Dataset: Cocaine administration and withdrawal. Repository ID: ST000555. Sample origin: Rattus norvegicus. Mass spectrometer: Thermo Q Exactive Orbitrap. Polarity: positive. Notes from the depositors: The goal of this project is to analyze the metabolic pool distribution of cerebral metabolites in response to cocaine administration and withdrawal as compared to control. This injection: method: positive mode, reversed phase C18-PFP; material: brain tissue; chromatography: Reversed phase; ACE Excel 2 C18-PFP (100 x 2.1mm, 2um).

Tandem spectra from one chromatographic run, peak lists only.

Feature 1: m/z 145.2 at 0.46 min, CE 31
strong (>30%): 85.1 127.0
medium (5-30%): 86.2 99.1 103.2
weak (<5%): 98.2 102.0 117.2 128.1

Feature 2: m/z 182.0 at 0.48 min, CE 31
strong (>30%): 133.2 134.2 135.1
medium (5-30%): 136.1 154.1 163.1 164.0
weak (<5%): 105.1 123.1 149.0 153.2 160.9 162.0 165.0

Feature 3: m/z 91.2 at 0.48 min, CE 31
strong (>30%): 73.1
medium (5-30%): 63.2 72.2
weak (<5%): 59.1 74.3 75.1

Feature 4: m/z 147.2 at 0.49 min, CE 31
strong (>30%): 72.2 129.2
medium (5-30%): 75.2 112.2 130.2
weak (<5%): 58.2 73.1 76.2 113.2

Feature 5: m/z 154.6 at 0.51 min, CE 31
strong (>30%): 109.1 136.0 137.1
medium (5-30%): 93.1 95.1 96.2 97.2 108.1 110.1 111.1 122.2 123.1 126.2 127.1

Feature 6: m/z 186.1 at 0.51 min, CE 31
strong (>30%): 110.1 167.1 168.2 169.1 170.1
medium (5-30%): 77.0 95.1 104.0 120.1 123.1 139.1 143.0 151.0 157.1

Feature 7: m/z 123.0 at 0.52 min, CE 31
strong (>30%): 81.2 95.1
medium (5-30%): 57.1 67.2 79.1 94.1 104.2 105.1
weak (<5%): 99.4 100.4 106.1 113.9 114.6 123.1

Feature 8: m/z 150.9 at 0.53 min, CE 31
strong (>30%): 107.1 132.1 133.0
medium (5-30%): 93.2 109.2 118.1 122.3 123.2 127.1 131.3
weak (<5%): 104.2 105.2 108.2 117.2

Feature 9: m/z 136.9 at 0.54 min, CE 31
strong (>30%): 93.1 109.1 117.9 119.0
medium (5-30%): 81.2 91.1 94.3 95.2 103.3 104.1 105.3 107.4 108.1
weak (<5%): 110.1

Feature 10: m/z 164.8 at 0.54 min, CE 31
strong (>30%): 118.0 132.0 134.0 146.0 147.0
medium (5-30%): 117.0 119.1 121.0 123.1 131.2 133.0 136.0 137.1 165.1

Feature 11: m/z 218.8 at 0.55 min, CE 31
strong (>30%): 200.9
medium (5-30%): 218.8

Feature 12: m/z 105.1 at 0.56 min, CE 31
strong (>30%): 87.2

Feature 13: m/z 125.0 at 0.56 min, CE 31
strong (>30%): 115.2
medium (5-30%): 67.2 81.2 82.2 84.1 85.1 91.3 93.0 97.2 98.2 99.1 107.2
weak (<5%): 58.2 68.9

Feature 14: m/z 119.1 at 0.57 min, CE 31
strong (>30%): 101.0
weak (<5%): 119.0

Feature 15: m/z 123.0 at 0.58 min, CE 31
strong (>30%): 81.2 95.1
medium (5-30%): 57.1 67.2 77.0 79.1 80.6 94.1 96.1 105.1 106.2 123.2
weak (<5%): 66.1 104.2

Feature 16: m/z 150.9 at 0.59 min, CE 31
strong (>30%): 107.1 109.2 123.1 131.9 133.1
medium (5-30%): 93.2 94.9 106.1 108.0 118.0 122.1 124.1 127.2 134.2

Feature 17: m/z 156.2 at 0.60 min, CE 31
strong (>30%): 110.2
weak (<5%): 95.1 111.1

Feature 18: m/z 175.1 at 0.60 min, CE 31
strong (>30%): 60.1 116.0 130.1 157.1 158.1
medium (5-30%): 70.2 112.1
weak (<5%): 72.2 114.1 131.2 140.2 156.3 159.2

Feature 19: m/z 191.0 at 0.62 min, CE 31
strong (>30%): 122.9

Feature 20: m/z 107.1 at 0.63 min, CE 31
strong (>30%): 60.1 107.0
medium (5-30%): 89.2 91.1
weak (<5%): 79.0

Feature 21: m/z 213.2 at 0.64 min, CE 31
strong (>30%): 196.1
medium (5-30%): 195.1

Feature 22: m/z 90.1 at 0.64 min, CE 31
strong (>30%): 72.0

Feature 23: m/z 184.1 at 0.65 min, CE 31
strong (>30%): 86.1 125.0
medium (5-30%): 60.2
weak (<5%): 71.2 87.2 104.1 166.1 184.1

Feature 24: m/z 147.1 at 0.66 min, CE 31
strong (>30%): 130.0
weak (<5%): 101.1

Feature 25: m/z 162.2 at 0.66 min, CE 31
strong (>30%): 60.1 102.2 103.1
medium (5-30%): 85.2
weak (<5%): 61.2 104.2 162.4

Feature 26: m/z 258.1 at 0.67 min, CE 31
strong (>30%): 104.1

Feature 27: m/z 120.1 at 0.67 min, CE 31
strong (>30%): 74.1 102.1

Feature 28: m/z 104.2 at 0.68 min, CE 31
strong (>30%): 86.1 87.1

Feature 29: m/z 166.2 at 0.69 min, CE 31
strong (>30%): 74.1 75.1 149.1
medium (5-30%): 56.2 131.0 147.9
weak (<5%): 76.1 100.1 102.1 120.1 150.1

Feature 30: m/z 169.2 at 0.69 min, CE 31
strong (>30%): 74.1 78.1 151.1 152.1
medium (5-30%): 56.1 77.1 134.1
weak (<5%): 72.2 75.1 76.2 102.1 123.2 141.2 150.0
